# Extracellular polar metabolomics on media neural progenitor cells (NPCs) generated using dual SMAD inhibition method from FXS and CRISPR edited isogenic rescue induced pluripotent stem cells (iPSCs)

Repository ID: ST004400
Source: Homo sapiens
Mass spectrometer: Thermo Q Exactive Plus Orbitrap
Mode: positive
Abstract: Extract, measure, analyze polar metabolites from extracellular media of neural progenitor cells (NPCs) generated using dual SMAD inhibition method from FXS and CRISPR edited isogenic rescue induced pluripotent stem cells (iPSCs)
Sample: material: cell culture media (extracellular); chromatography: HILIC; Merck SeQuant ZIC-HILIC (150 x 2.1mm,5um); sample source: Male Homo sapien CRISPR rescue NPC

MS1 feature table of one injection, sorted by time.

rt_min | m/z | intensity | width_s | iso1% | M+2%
9.16 | 388.181 | 1.2e5 | 16 | - | -
9.16 | 71.061 | 7.0e4 | 52 | - | -
9.16 | 178.105 | 5.4e4 | 23 | - | -
9.16 | 161.071 | 5.4e4 | 14 | - | -
9.16 | 259.190 | 5.0e4 | 14 | - | -
9.16 | 150.091 | 5.0e4 | 16 | - | -
9.16 | 312.212 | 4.1e4 | 10 | - | -
9.19 | 182.129 | 1.9e5 | 90 | - | -
9.19 | 152.082 | 6.6e4 | 55 | - | -
9.19 | 214.126 | 5.9e4 | 13 | - | -
9.24 | 360.150 | 6.9e4 | 33 | - | -
9.24 | 268.118 | 6.8e4 | 30 | - | -
9.24 | 114.128 | 6.5e4 | 66 | - | -
9.24 | 128.090 | 5.5e4 | 35 | - | -
9.24 | 214.155 | 4.6e4 | 14 | - | -
9.24 | 85.029 | 4.6e4 | 16 | - | -
9.24 | 139.988 | 4.2e4 | 9 | - | -
9.26 | 143.118 | 8.7e4 | 91 | - | -
9.26 | 143.048 | 6.9e4 | 62 | - | -
9.26 | 259.950 | 4.1e4 | 10 | - | -
9.28 | 150.055 | 5.4e4 | 33 | - | -
9.31 | 158.165 | 8.2e4 | 81 | - | -
9.31 | 127.050 | 5.3e4 | 32 | - | -
9.31 | 169.058 | 5.2e4 | 10 | - | -
9.33 | 304.027 | 2.3e5 | 19 | - | -
9.33 | 284.995 | 1.8e5 | 14 | - | -
9.33 | 326.009 | 1.0e5 | 17 | - | -
9.33 | 326.228 | 7.9e4 | 82 | - | -
9.33 | 306.977 | 6.3e4 | 14 | - | -
9.33 | 206.102 | 5.3e4 | 26 | - | -
9.33 | 339.373 | 4.9e4 | 22 | - | -
9.33 | 278.248 | 4.4e4 | 10 | - | -
9.36 | 263.013 | 4.4e5 | 17 | - | -
9.36 | 285.021 | 1.4e5 | 14 | - | -
9.36 | 284.125 | 4.6e4 | 16 | - | -
9.36 | 163.133 | 4.1e4 | 9 | - | -
9.38 | 124.041 | 3.6e5 | 37 | - | -
9.38 | 176.118 | 3.6e5 | 60 | - | -
9.38 | 150.077 | 1.9e5 | 113 | - | -
9.38 | 167.118 | 1.3e5 | 92 | - | -
